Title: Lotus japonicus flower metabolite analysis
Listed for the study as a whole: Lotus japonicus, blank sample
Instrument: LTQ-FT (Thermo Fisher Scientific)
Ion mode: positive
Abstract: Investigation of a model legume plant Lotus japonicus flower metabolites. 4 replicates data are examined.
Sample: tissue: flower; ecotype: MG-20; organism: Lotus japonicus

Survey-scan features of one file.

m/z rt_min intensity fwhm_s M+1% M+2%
466.124 12.91 7.7e3 4 - -
650.216 12.91 5.1e3 4 - -
319.150 12.93 1.0e4 8 - -
280.139 12.94 4.9e3 7 - -
627.177 12.95 3.0e4 14 - -
307.187 12.95 1.2e4 7 - -
764.285 12.95 4.6e3 3 - -
380.301 12.97 4.0e4 11 20 -
279.155 12.97 3.7e4 11 - -
442.229 12.97 6.1e3 7 - -
778.301 12.98 4.1e4 13 - -
263.197 12.98 1.7e4 8 - -
338.254 12.98 1.4e4 11 - -
280.176 12.98 7.0e3 8 - -
685.162 12.98 4.0e3 10 - -
393.034 12.99 6.9e3 3 - -
529.225 13.00 6.0e3 9 - -
249.206 13.01 5.8e4 82 - -
818.295 13.01 1.2e4 11 - -
628.179 13.02 1.3e4 7 - -
522.380 13.02 5.9e3 12 - -
669.187 13.03 1.6e4 27 - -
779.304 13.04 1.2e4 12 25 -
382.208 13.05 1.9e4 11 - -
313.176 13.06 4.8e3 4 - -
231.134 13.09 8.0e3 8 - -
646.258 13.09 5.1e3 14 - -
384.223 13.11 1.2e4 15 - -
207.161 13.12 3.6e4 3 - -
436.343 13.12 2.3e4 55 - -
532.188 13.15 1.4e4 11 - -
828.280 13.15 1.4e4 14 - -
432.187 13.15 7.2e3 7 - -
289.068 13.17 4.6e3 3 - -
273.095 13.18 2.7e4 3 - -
670.191 13.18 4.5e3 7 - -
420.111 13.18 4.9e3 5 - -
291.084 13.20 5.8e3 10 - -
692.263 13.20 4.9e3 10 - -
434.203 13.21 2.0e4 10 - -
437.346 13.21 5.9e3 35 - -
243.243 13.21 4.1e3 12 - -
664.231 13.25 6.3e4 21 - -
398.130 13.27 6.5e3 13 - -
610.186 13.27 4.9e3 3 - -
270.151 13.27 4.5e3 4 - -
415.156 13.29 1.2e4 14 - -
328.160 13.29 9.3e3 10 - -
527.232 13.29 4.4e3 7 - -
664.210 13.31 7.4e3 8 - -
665.235 13.32 1.9e4 20 - -
280.248 13.32 5.5e3 20 - -
241.155 13.33 4.6e3 22 - -
324.216 13.35 9.9e3 3 - -
294.259 13.35 1.4e4 27 - -
312.129 13.36 6.9e3 7 - -
253.220 13.36 6.7e3 13 - -
704.227 13.38 1.7e4 22 30 -
666.227 13.38 5.7e3 7 - -
360.151 13.39 6.9e3 2 - -
523.201 13.39 1.1e4 7 - -
269.143 13.41 7.0e3 11 - -
297.174 13.42 5.9e3 10 - -
362.086 13.43 2.3e4 6 - -
868.275 13.43 5.8e3 9 - -
263.123 13.44 2.5e4 2 - -
289.068 13.45 1.1e4 13 - -
296.170 13.46 4.7e4 14 - -
828.280 13.46 1.5e4 12 - -
534.204 13.46 6.3e3 3 - -
649.220 13.46 4.1e3 4 - -
432.187 13.47 5.8e4 8 20 -
628.180 13.48 3.8e4 8 - -
629.170 13.48 2.2e4 2 - -
363.155 13.48 1.2e4 6 - -
649.159 13.48 1.1e4 6 - -
299.190 13.48 5.7e3 5 - -
314.091 13.50 4.1e4 8 27 -
525.217 13.50 1.7e4 12 - -
829.283 13.50 5.9e3 5 - -
275.110 13.51 3.7e4 9 - -
830.296 13.51 2.7e4 10 37 -
527.232 13.51 2.3e4 7 - -
291.084 13.51 2.2e4 6 - -
440.152 13.51 2.1e4 6 - -
273.095 13.52 4.0e4 11 - -
298.186 13.52 3.9e4 9 - -
427.172 13.52 8.8e3 8 - -
337.081 13.52 4.4e3 5 - -
250.210 13.57 1.5e4 2 - -
437.346 13.58 5.4e3 6 - -
453.129 13.58 4.4e3 6 - -
253.128 13.59 2.7e4 2 - -
402.161 13.62 1.5e4 8 - -
328.160 13.62 4.9e3 6 - -
525.114 13.63 7.4e3 3 - -
627.154 13.64 8.6e3 2 - -
363.060 13.65 6.1e3 7 - -
665.212 13.66 4.6e3 3 - -
263.124 13.67 3.1e4 10 - -
268.079 13.67 5.8e3 3 - -
383.182 13.70 7.9e3 7 - -
271.188 13.71 1.8e4 3 - -
372.151 13.71 2.1e4 13 - -
398.130 13.71 1.1e4 7 - -
692.263 13.71 7.9e3 7 31 -
672.206 13.71 7.0e3 13 - -
704.226 13.71 6.9e3 11 - -
782.260 13.71 5.4e3 14 - -
1312.453 13.71 4.7e3 6 - -
415.156 13.73 1.8e4 7 - -
694.280 13.73 9.3e3 10 - -
280.248 13.73 7.1e3 30 - -
669.187 13.74 2.3e4 10 - -
649.221 13.74 1.5e4 18 - -
243.243 13.76 4.1e3 5 - -
687.178 13.77 7.7e3 10 - -
271.190 13.78 2.0e4 3 - -
392.288 13.79 5.3e3 12 - -
671.204 13.80 3.9e4 16 - -
650.222 13.80 4.5e3 3 - -
314.145 13.81 6.2e3 9 - -
328.161 13.81 5.1e3 11 - -
786.306 13.83 9.0e3 7 - -
610.187 13.83 4.1e3 3 - -
364.161 13.85 8.3e3 6 - -
528.370 13.86 7.0e3 9 - -
313.176 13.87 1.6e4 8 - -
642.197 13.87 4.3e3 3 - -
784.292 13.89 4.5e3 7 - -
289.068 13.90 1.3e4 3 - -
386.291 13.90 1.5e4 9 - -
285.145 13.90 7.6e3 10 - -
344.243 13.90 6.2e3 11 - -
268.135 13.91 4.1e3 6 - -
402.161 13.93 1.4e4 8 - -
341.171 13.94 1.1e4 7 - -
321.099 13.94 1.0e4 20 - -
269.143 13.94 6.0e3 28 - -
250.209 13.94 5.8e3 18 - -
243.243 13.94 4.3e3 11 - -
798.289 13.98 5.8e3 5 - -
437.346 13.98 5.3e3 19 - -
782.258 14.00 1.2e4 6 - -
476.174 14.00 5.9e3 6 - -
254.123 14.01 2.1e4 2 - -
523.201 14.01 1.2e4 22 - -
372.150 14.04 1.6e4 16 - -
471.184 14.06 1.6e4 6 - -
914.302 14.09 2.1e4 9 - -
269.101 14.09 1.8e4 9 - -
253.220 14.10 8.2e3 13 - -
622.222 14.11 1.7e4 7 - -
649.220 14.11 1.3e4 9 - -
518.210 14.12 3.2e4 11 - -
671.203 14.12 3.0e4 9 - -
619.154 14.12 1.5e4 6 - -
270.108 14.13 6.1e4 2 - -
694.278 14.13 9.8e3 4 - -
271.189 14.17 3.3e4 3 - -
666.224 14.17 1.3e4 10 - -
321.601 14.22 6.4e3 3 - -
273.093 14.26 5.9e4 2 - -
523.201 14.26 2.2e4 17 - -
207.157 14.29 4.4e4 2 - -
798.290 14.29 7.2e3 6 - -
348.129 14.37 9.3e3 6 - -
436.343 14.42 2.2e4 86 - -
207.158 14.43 6.3e4 2 - -
296.171 14.43 5.3e4 47 - -
372.150 14.43 2.2e4 8 - -
250.209 14.43 6.4e3 11 - -
610.185 14.43 4.1e3 3 - -
525.216 14.46 3.4e4 12 28 -
337.081 14.46 9.1e3 9 - -
527.232 14.47 6.1e4 7 19 -
447.160 14.47 3.4e4 8 36 -
505.250 14.47 3.0e4 6 - -
522.275 14.47 2.3e4 6 - -
573.221 14.47 1.5e4 6 - -
291.084 14.47 1.4e4 8 - -
520.261 14.47 1.2e4 8 - -
353.053 14.47 6.3e3 4 - -
589.203 14.49 1.3e4 7 - -
271.158 14.50 3.8e4 10 - -
210.097 14.50 6.3e3 6 - -
467.174 14.51 9.4e3 5 - -
321.601 14.52 1.3e4 20 - -
446.152 14.52 6.8e3 5 - -
392.288 14.52 5.0e3 3 - -
253.129 14.53 3.7e4 2 - -
297.174 14.55 7.6e3 3 - -
437.346 14.55 5.8e3 9 - -
206.102 14.55 5.5e3 5 - -
289.069 14.56 1.1e4 13 - -
273.093 14.57 5.2e4 2 - -
642.196 14.57 4.1e4 17 - -
336.123 14.57 1.2e4 2 - -
296.153 14.60 4.1e4 2 - -
253.128 14.60 1.9e4 3 - -
